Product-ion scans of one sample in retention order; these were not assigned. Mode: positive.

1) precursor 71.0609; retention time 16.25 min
71.061,1.00
54.034,0.16
56.050,0.09
69.053,0.02
56.298,0.02
68.436,0.01
53.464,0.01
51.361,0.01
58.023,0.01

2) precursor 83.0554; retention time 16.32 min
56.050,1.00
57.054,0.96

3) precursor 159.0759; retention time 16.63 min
71.061,1.00
113.071,0.23
132.056,0.17
66.034,0.16
118.040,0.14
91.029,0.11
117.960,0.10
105.045,0.10
76.933,0.07
56.050,0.06
72.045,0.06
64.019,0.05
78.034,0.05
87.056,0.05
136.051,0.04
93.037,0.04
77.014,0.03
119.048,0.03
131.086,0.03
67.030,0.03

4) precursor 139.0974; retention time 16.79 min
139.098,1.00
122.071,0.39
97.076,0.35
70.066,0.22
56.050,0.22
96.081,0.21
97.064,0.20
72.081,0.17
95.061,0.17
98.072,0.17
96.056,0.14
81.045,0.14
112.087,0.14
55.055,0.14
94.066,0.14
69.045,0.10
85.051,0.10
83.061,0.10
80.050,0.10
122.097,0.09
111.092,0.09
57.045,0.09
110.072,0.09
98.097,0.08
54.035,0.08
82.066,0.07
68.050,0.07
121.076,0.07
84.056,0.07
124.100,0.07
122.079,0.06
98.080,0.06
113.964,0.06
57.053,0.06
79.055,0.05
71.061,0.05

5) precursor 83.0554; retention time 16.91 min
57.053,1.00
56.050,0.87

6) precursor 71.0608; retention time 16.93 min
71.061,1.00
54.034,0.12
56.050,0.05
69.053,0.01
56.046,0.01
54.006,0.01
61.959,0.01
68.067,0.01

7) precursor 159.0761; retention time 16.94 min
71.061,1.00
113.071,0.25
132.056,0.19
66.034,0.17
118.040,0.12
91.030,0.09
105.045,0.09
72.045,0.07
136.050,0.05
64.019,0.04
77.014,0.03
76.934,0.03
56.050,0.03
91.055,0.03
117.070,0.03
131.085,0.03

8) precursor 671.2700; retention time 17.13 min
225.139,1.00
540.273,0.94
209.107,0.76
210.115,0.70
565.245,0.64
267.149,0.58
589.244,0.57
223.123,0.56
639.280,0.51
599.285,0.46
629.296,0.46
537.250,0.43
579.223,0.40
221.107,0.36
611.285,0.34
479.207,0.33
195.091,0.30
492.215,0.30
524.205,0.29
224.130,0.29
237.138,0.29
235.123,0.28
249.139,0.28
196.100,0.27
208.100,0.27
211.123,0.27
247.123,0.26
449.196,0.25
545.254,0.25
233.107,0.23
610.241,0.22
234.115,0.21
239.154,0.21
207.091,0.21
259.123,0.21
321.159,0.20

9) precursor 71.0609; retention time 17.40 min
71.061,1.00
54.034,0.11
56.050,0.04
69.053,0.01
56.046,0.01
53.003,0.01

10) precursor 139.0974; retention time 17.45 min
139.098,1.00
122.071,0.42
97.076,0.34
56.050,0.24
97.064,0.19
98.072,0.19
81.045,0.17
96.081,0.16
70.066,0.15
55.055,0.14
112.087,0.14
96.056,0.12
72.081,0.12
95.061,0.12
83.061,0.11
80.050,0.11
111.092,0.11
69.045,0.09
57.045,0.09
98.080,0.09
122.096,0.09
68.050,0.08
94.066,0.08
124.051,0.08
54.034,0.07
110.071,0.07
98.048,0.07
82.053,0.06
85.051,0.06
122.079,0.06
98.097,0.06
56.943,0.06
71.061,0.05
82.066,0.05
113.964,0.05
68.025,0.05

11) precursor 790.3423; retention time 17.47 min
561.249,1.00
622.278,0.53
589.244,0.37
621.270,0.34
223.123,0.30
221.107,0.30
562.257,0.28
325.118,0.25
235.123,0.23
279.149,0.23
209.107,0.21
590.252,0.21
207.092,0.20
447.217,0.19
251.154,0.18
417.170,0.18
237.138,0.17
265.060,0.17
225.138,0.16
431.186,0.16
535.234,0.15
253.133,0.15
195.092,0.14
249.138,0.14
210.115,0.13
208.099,0.12
223.086,0.12
237.102,0.12
253.170,0.12
237.066,0.11
251.081,0.11
758.318,0.11
475.213,0.11
222.115,0.10
563.265,0.10
236.130,0.10

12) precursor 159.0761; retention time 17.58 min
71.061,1.00
132.056,0.23
66.034,0.23
113.071,0.21
118.040,0.16
91.029,0.14
105.045,0.13
136.051,0.08
72.045,0.06
77.014,0.06
91.055,0.06
64.019,0.05
67.030,0.04
78.034,0.03
56.050,0.03
81.045,0.03

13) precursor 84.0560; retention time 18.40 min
57.053,1.00
56.050,0.69
84.056,0.37
67.030,0.03

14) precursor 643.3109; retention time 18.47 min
567.296,1.00
599.322,0.82
584.297,0.32
511.270,0.26
409.202,0.23
391.191,0.20
377.175,0.20
423.218,0.19
465.228,0.16
568.301,0.15
583.291,0.13
405.207,0.12
407.223,0.12
379.191,0.11
393.207,0.10
375.160,0.10
480.250,0.09
392.198,0.09
552.271,0.09
494.267,0.09
539.264,0.09
365.175,0.09
569.275,0.08
376.166,0.08
324.149,0.08
363.159,0.08
526.293,0.08
408.193,0.08
338.164,0.08
406.214,0.08
259.123,0.08
261.138,0.08
394.178,0.07
395.187,0.07
393.170,0.07
247.123,0.07

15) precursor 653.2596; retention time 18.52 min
267.113,1.00
281.128,0.32
211.087,0.31
237.102,0.26
385.139,0.24
224.095,0.23
223.087,0.22
195.092,0.22
593.239,0.20
209.107,0.20
249.102,0.19
239.081,0.18
239.118,0.18
253.097,0.17
196.100,0.16
183.092,0.16
603.223,0.15
353.114,0.15
225.102,0.14
299.102,0.14
635.249,0.14
325.118,0.13
265.097,0.13
565.245,0.12
575.229,0.12
537.249,0.12
182.084,0.11
221.108,0.11
222.079,0.11
251.081,0.11
197.107,0.10
561.249,0.10
169.076,0.10
168.081,0.10
533.218,0.10
206.084,0.10

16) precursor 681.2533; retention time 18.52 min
267.113,1.00
385.139,0.27
211.087,0.23
237.102,0.23
253.097,0.22
224.095,0.21
223.087,0.21
299.102,0.19
281.129,0.18
239.118,0.18
195.092,0.17
209.107,0.16
196.100,0.16
239.081,0.15
325.118,0.14
225.102,0.13
353.113,0.12
593.239,0.12
183.092,0.12
635.248,0.11
603.223,0.11
206.084,0.11
221.107,0.10
249.102,0.10
265.097,0.10
222.079,0.10
251.082,0.10
181.076,0.10
575.228,0.10
313.119,0.09
197.107,0.08
182.084,0.08
339.134,0.08
251.118,0.07
326.128,0.07
197.071,0.07

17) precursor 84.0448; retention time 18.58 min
84.045,1.00
57.053,0.70
56.050,0.51

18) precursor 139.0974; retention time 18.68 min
139.098,1.00
122.071,0.49
97.076,0.40
56.050,0.29
70.066,0.22
72.081,0.21
81.045,0.18
95.061,0.17
55.055,0.16
98.072,0.16
97.064,0.15
80.050,0.14
56.943,0.12
96.056,0.11
122.079,0.11
112.087,0.10
83.061,0.10
96.081,0.10
68.050,0.10
72.938,0.10
69.045,0.09
57.053,0.09
113.964,0.08
122.097,0.08
107.061,0.07
111.092,0.07
54.034,0.07
66.034,0.07
82.053,0.07
57.045,0.07
94.065,0.07
71.061,0.06
110.072,0.06
85.051,0.06
96.069,0.06
68.025,0.06

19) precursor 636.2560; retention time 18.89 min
577.244,1.00
489.192,0.42
636.257,0.36
549.212,0.36
461.197,0.30
576.234,0.25
490.200,0.22
549.248,0.21
607.255,0.17
428.160,0.17
403.154,0.17
433.165,0.16
431.150,0.16
221.107,0.16
621.234,0.16
447.182,0.16
415.153,0.14
491.207,0.14
517.187,0.13
429.170,0.13
475.175,0.13
445.166,0.13
548.242,0.12
547.233,0.12
431.185,0.11
561.212,0.11
233.107,0.11
375.159,0.11
521.218,0.11
417.170,0.10
207.092,0.10
419.186,0.10
417.134,0.09
389.176,0.09
404.162,0.09
209.107,0.09

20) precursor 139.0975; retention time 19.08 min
139.098,1.00
122.071,0.45
97.076,0.37
56.050,0.23
98.072,0.17
81.045,0.17
72.081,0.17
70.066,0.16
80.050,0.15
95.061,0.15
112.087,0.14
55.055,0.13
97.064,0.12
98.080,0.11
107.061,0.10
96.081,0.10
56.943,0.10
122.079,0.10
54.035,0.09
69.045,0.09
113.964,0.08
111.092,0.08
96.056,0.08
72.938,0.07
68.050,0.07
122.097,0.07
83.061,0.06
85.051,0.06
66.034,0.06
57.045,0.06
98.097,0.06
82.053,0.06
57.053,0.06
71.061,0.05
94.066,0.05
98.048,0.05

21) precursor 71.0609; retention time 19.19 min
71.061,1.00
54.035,0.11
56.050,0.03
53.003,0.01

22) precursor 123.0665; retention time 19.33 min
82.053,1.00
123.067,0.55
81.045,0.23
54.035,0.18
96.056,0.10
68.050,0.08
55.030,0.08
96.064,0.08
95.061,0.08
80.050,0.05
108.056,0.04
55.038,0.04
106.065,0.04
83.056,0.04
55.055,0.03

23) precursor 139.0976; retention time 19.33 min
139.098,1.00
122.071,0.52
97.076,0.38
56.050,0.26
70.066,0.18
98.072,0.17
80.050,0.17
81.045,0.16
112.087,0.15
72.081,0.14
95.061,0.14
55.055,0.13
56.943,0.12
97.064,0.12
107.061,0.11
111.092,0.10
68.050,0.10
98.080,0.10
72.938,0.10
69.045,0.09
122.079,0.09
66.034,0.09
57.054,0.09
57.045,0.08
122.097,0.08
113.964,0.08
96.081,0.08
83.061,0.07
96.056,0.07
54.035,0.07
82.053,0.06
98.048,0.06
71.061,0.05
94.066,0.05
124.051,0.05
85.051,0.05

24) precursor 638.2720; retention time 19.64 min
579.260,1.00
551.264,0.38
519.238,0.37
561.250,0.34
491.207,0.27
492.215,0.20
551.228,0.19
503.243,0.15
477.192,0.15
505.223,0.15
132.081,0.15
463.212,0.14
593.274,0.14
621.270,0.13
501.228,0.12
475.211,0.11
493.222,0.11
433.166,0.11
537.213,0.11
419.186,0.10
405.170,0.10
406.178,0.10
533.253,0.10
449.196,0.10
375.160,0.10
623.250,0.09
536.240,0.09
391.191,0.08
563.228,0.08
419.150,0.08
447.216,0.08
609.268,0.08
419.223,0.07
209.107,0.07
491.240,0.07
547.233,0.07

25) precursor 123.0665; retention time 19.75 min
82.053,1.00
123.067,0.58
81.045,0.24
54.034,0.21
96.056,0.11
95.061,0.10
96.064,0.08
55.030,0.07
96.081,0.06
68.050,0.06
80.050,0.05
67.030,0.04
55.038,0.04
79.055,0.04
83.056,0.03

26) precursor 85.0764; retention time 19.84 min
85.077,1.00
68.050,0.21
58.066,0.19
56.050,0.02

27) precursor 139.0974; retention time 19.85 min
139.098,1.00
122.071,0.44
97.076,0.32
56.050,0.21
81.045,0.18
72.081,0.17
70.066,0.16
98.072,0.16
80.050,0.15
55.055,0.13
95.061,0.13
72.938,0.11
83.061,0.10
97.064,0.10
56.943,0.09
107.061,0.09
112.087,0.09
66.034,0.09
111.092,0.09
113.964,0.08
96.081,0.08
57.054,0.08
69.045,0.08
122.079,0.07
71.061,0.07
68.050,0.07
54.034,0.06
85.051,0.06
98.097,0.06
98.080,0.05
82.053,0.05
109.076,0.05
122.097,0.05
96.056,0.05
57.045,0.05
94.066,0.05

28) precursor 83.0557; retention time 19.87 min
57.053,1.00
56.050,0.78
67.030,0.03

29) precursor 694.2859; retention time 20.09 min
622.278,1.00
563.265,0.49
535.233,0.40
595.254,0.30
475.213,0.29
417.170,0.28
447.181,0.27
609.270,0.27
579.258,0.24
209.107,0.24
461.196,0.22
503.207,0.20
577.243,0.19
637.265,0.19
431.185,0.19
225.102,0.19
549.249,0.18
491.207,0.17
221.107,0.17
223.087,0.16
237.102,0.16
405.171,0.16
253.133,0.15
433.165,0.15
608.293,0.15
223.123,0.15
389.175,0.15
446.173,0.14
459.181,0.14
431.150,0.14
239.118,0.13
445.165,0.13
403.154,0.13
249.102,0.13
314.129,0.13
563.230,0.13

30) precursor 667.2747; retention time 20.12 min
611.286,1.00
579.260,0.88
551.265,0.69
607.255,0.66
639.281,0.66
209.107,0.39
223.123,0.38
253.133,0.30
433.165,0.27
195.092,0.27
596.263,0.27
561.249,0.26
621.270,0.24
594.259,0.24
237.102,0.23
210.115,0.23
267.149,0.22
465.190,0.22
211.123,0.22
224.131,0.22
225.138,0.19
251.118,0.19
237.138,0.19
221.107,0.19
197.107,0.18
239.118,0.18
449.197,0.17
223.087,0.17
444.191,0.17
208.099,0.16
183.092,0.16
196.099,0.16
470.170,0.15
238.110,0.15
405.170,0.15
249.102,0.15

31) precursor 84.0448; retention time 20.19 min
84.045,1.00
57.054,0.71
56.050,0.54
67.030,0.03

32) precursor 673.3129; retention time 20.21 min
607.291,1.00
606.283,0.84
459.217,0.49
547.270,0.33
445.202,0.24
431.186,0.23
433.238,0.20
417.207,0.17
429.171,0.16
403.191,0.16
401.176,0.15
460.225,0.14
673.312,0.13
644.274,0.13
444.195,0.12
519.238,0.12
415.191,0.12
415.156,0.11
431.222,0.10
497.208,0.09
586.305,0.09
387.160,0.08
443.187,0.08
402.183,0.08
613.292,0.08
416.199,0.07
632.290,0.07
631.295,0.07
429.207,0.07
430.179,0.06
446.209,0.06
389.176,0.06
574.257,0.06
605.275,0.06
473.233,0.06
546.262,0.06

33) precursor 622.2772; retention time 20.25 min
563.265,1.00
622.278,0.75
475.213,0.72
535.234,0.58
447.181,0.33
503.208,0.30
461.197,0.24
607.255,0.23
417.170,0.21
476.220,0.19
562.256,0.18
447.217,0.17
477.228,0.16
403.155,0.15
547.234,0.14
445.166,0.13
389.175,0.13
375.159,0.11
431.186,0.11
433.202,0.10
593.239,0.10
459.181,0.10
405.207,0.10
534.262,0.10
579.260,0.10
403.191,0.10
446.173,0.09
460.189,0.09
489.228,0.09
418.178,0.09
535.269,0.09
431.150,0.09
462.205,0.08
209.107,0.08
575.228,0.08
401.138,0.08

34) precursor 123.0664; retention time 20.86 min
82.053,1.00
123.067,0.51
81.045,0.20
54.034,0.12
96.056,0.10
95.061,0.08
96.064,0.07
80.050,0.06
68.050,0.05
55.030,0.05
96.081,0.04
108.069,0.04
69.045,0.03
108.056,0.03
79.055,0.03

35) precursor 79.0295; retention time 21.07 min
52.019,1.00
79.030,0.10
53.003,0.03

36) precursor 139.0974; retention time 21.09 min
139.098,1.00
122.071,0.59
97.076,0.45
56.050,0.37
70.066,0.26
81.045,0.25
72.081,0.20
95.061,0.19
55.055,0.18
98.072,0.18
80.050,0.15
97.064,0.15
112.087,0.14
56.943,0.14
54.034,0.12
107.061,0.12
113.964,0.10
69.045,0.10
98.080,0.10
122.079,0.10
96.081,0.10
122.097,0.09
66.034,0.09
57.053,0.09
111.092,0.09
96.056,0.08
57.045,0.08
72.938,0.08
85.051,0.08
68.050,0.07
98.097,0.07
71.061,0.07
83.061,0.07
82.053,0.07
82.066,0.06
124.051,0.06

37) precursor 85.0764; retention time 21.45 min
85.077,1.00
68.050,0.24
58.066,0.21

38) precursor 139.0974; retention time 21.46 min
139.098,1.00
122.071,0.52
97.076,0.37
56.050,0.24
81.045,0.21
70.066,0.19
95.061,0.18
72.081,0.17
55.055,0.16
112.087,0.14
98.072,0.14
80.050,0.14
107.061,0.12
97.064,0.11
98.080,0.10
56.943,0.10
113.964,0.10
66.034,0.10
68.050,0.09
72.938,0.09
96.081,0.08
57.053,0.08
96.056,0.08
54.034,0.07
82.053,0.07
83.061,0.07
71.061,0.07
122.097,0.06
69.045,0.06
111.092,0.06
94.065,0.06
57.045,0.06
85.051,0.06
98.097,0.06
124.051,0.05
84.056,0.05

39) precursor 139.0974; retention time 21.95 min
139.098,1.00
122.071,0.59
97.076,0.40
56.050,0.23
70.066,0.23
81.045,0.23
72.081,0.22
98.072,0.18
55.055,0.15
80.050,0.14
95.061,0.14
113.964,0.13
72.938,0.12
56.943,0.12
112.087,0.12
97.064,0.11
96.081,0.10
66.034,0.10
98.080,0.09
54.034,0.09
111.092,0.09
107.060,0.09
96.056,0.09
82.053,0.08
122.096,0.08
69.045,0.08
57.053,0.08
68.050,0.07
85.051,0.06
98.097,0.06
83.061,0.06
94.065,0.05
98.060,0.05
82.066,0.05
124.100,0.05
121.076,0.05

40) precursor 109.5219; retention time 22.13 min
87.005,1.00
77.999,0.93
72.938,0.24
74.998,0.21
65.993,0.20
71.941,0.17
90.948,0.07
89.009,0.06

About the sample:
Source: Arabidopsis thaliana
Acquired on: Q Exactive
Setting: ambient light
Method: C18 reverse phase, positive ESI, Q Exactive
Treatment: wounding
Material: leaves
Extract: methanol-water (1:1)
Genotype: sulfotransferase 2a mutant
Time: 6 h after wounding
Dataset: Athaliana WT mutant 0-6h positive mode
